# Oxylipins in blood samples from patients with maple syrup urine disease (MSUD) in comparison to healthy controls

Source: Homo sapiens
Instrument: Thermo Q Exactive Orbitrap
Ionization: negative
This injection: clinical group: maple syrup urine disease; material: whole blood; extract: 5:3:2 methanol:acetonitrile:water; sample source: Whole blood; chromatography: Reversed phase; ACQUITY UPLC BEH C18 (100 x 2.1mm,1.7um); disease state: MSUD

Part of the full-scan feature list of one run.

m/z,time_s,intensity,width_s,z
620.204,127,9.6e4,5,-
174.055,127,8.7e4,2,-
155.070,127,7.9e4,41,-
345.110,127,7.5e4,3,-
333.111,127,1.6e5,2,-
560.228,127,1.0e5,6,-
196.025,127,9.7e4,3,-
477.212,127,6.0e4,1,-
743.239,127,5.6e4,2,-
496.174,128,3.8e5,6,1
345.156,128,2.9e5,3,1
240.088,128,1.2e5,3,-
145.050,128,1.1e5,176,-
738.231,128,8.1e4,1,-
417.131,128,2.5e5,2,-
470.160,128,1.8e5,3,-
181.086,128,1.3e5,2,-
562.244,128,7.7e4,5,-
418.164,128,7.6e4,3,-
534.249,129,1.3e5,7,-
582.270,129,8.1e4,11,-
496.138,129,7.8e4,1,-
313.129,129,6.3e4,4,-
194.045,129,5.1e5,4,-
257.101,129,3.5e5,4,-
211.046,129,2.9e5,3,-
165.040,129,2.1e5,3,-
560.182,129,1.1e5,3,-
129.091,129,1.0e5,5,-
247.072,129,9.7e4,4,-
319.071,129,9.4e4,2,-
568.234,129,9.0e4,5,-
608.310,129,7.9e4,3,-
562.208,129,6.9e4,13,-
483.912,129,6.7e4,2,-
150.055,129,1.5e5,4,-
269.151,129,1.3e5,3,-
349.202,129,8.3e4,2,-
227.092,129,8.0e4,8,-
731.240,129,7.8e4,2,-
317.161,129,6.0e4,18,-
549.170,129,5.7e4,2,-
216.124,130,2.6e5,2,-
373.141,130,9.4e4,2,-
431.155,130,1.5e5,6,2
222.077,130,1.1e5,2,-
245.049,130,8.9e4,3,-
116.931,130,5.6e4,24,-
793.772,130,1.7e5,2,2
606.235,130,1.4e5,6,-
506.218,130,1.3e5,4,-
678.209,130,1.2e5,4,1
446.197,130,7.4e4,5,-
375.167,130,6.3e4,2,-
541.266,131,3.8e5,2,1
769.252,131,1.9e5,2,-
173.117,131,1.5e5,5,-
160.975,131,1.4e5,2,-
384.122,131,1.2e5,2,-
580.253,131,8.0e4,13,-
662.215,131,6.4e4,6,-
381.107,131,3.1e5,2,-
319.192,131,2.4e5,2,-
200.092,131,2.3e5,5,-
156.102,131,2.0e5,5,-
315.145,131,6.2e4,23,-
399.118,132,1.2e5,3,-
238.077,132,3.1e5,5,2
610.190,132,2.0e5,6,2
383.154,132,1.7e5,3,-
289.130,132,6.4e4,14,-
271.109,132,6.2e4,1,-
377.136,132,2.7e5,2,-
297.135,133,3.1e5,3,1
522.190,133,1.4e5,4,1
407.208,133,8.0e4,4,-
343.140,133,3.7e5,3,1
138.018,133,2.3e5,3,-
329.115,133,2.2e5,2,-
490.187,133,2.2e5,3,-
470.197,133,8.7e4,2,-
361.087,133,8.1e4,1,-
396.180,133,8.0e4,2,-
234.077,133,8.0e4,4,-
625.197,133,6.2e4,5,-
588.259,133,5.4e4,8,-
411.118,133,1.7e5,2,-
499.187,133,8.6e4,2,-
259.119,133,6.9e4,21,-
781.252,133,5.8e4,2,-
448.158,133,5.4e4,3,-
149.060,134,2.7e5,2,-
472.176,134,2.5e5,5,1
102.955,134,2.2e5,109,-
148.949,134,1.7e5,147,-
301.166,134,1.3e5,8,-
135.030,134,1.0e5,6,-
104.952,134,9.3e4,111,-
231.931,134,7.1e4,50,-
570.249,134,6.9e4,6,-
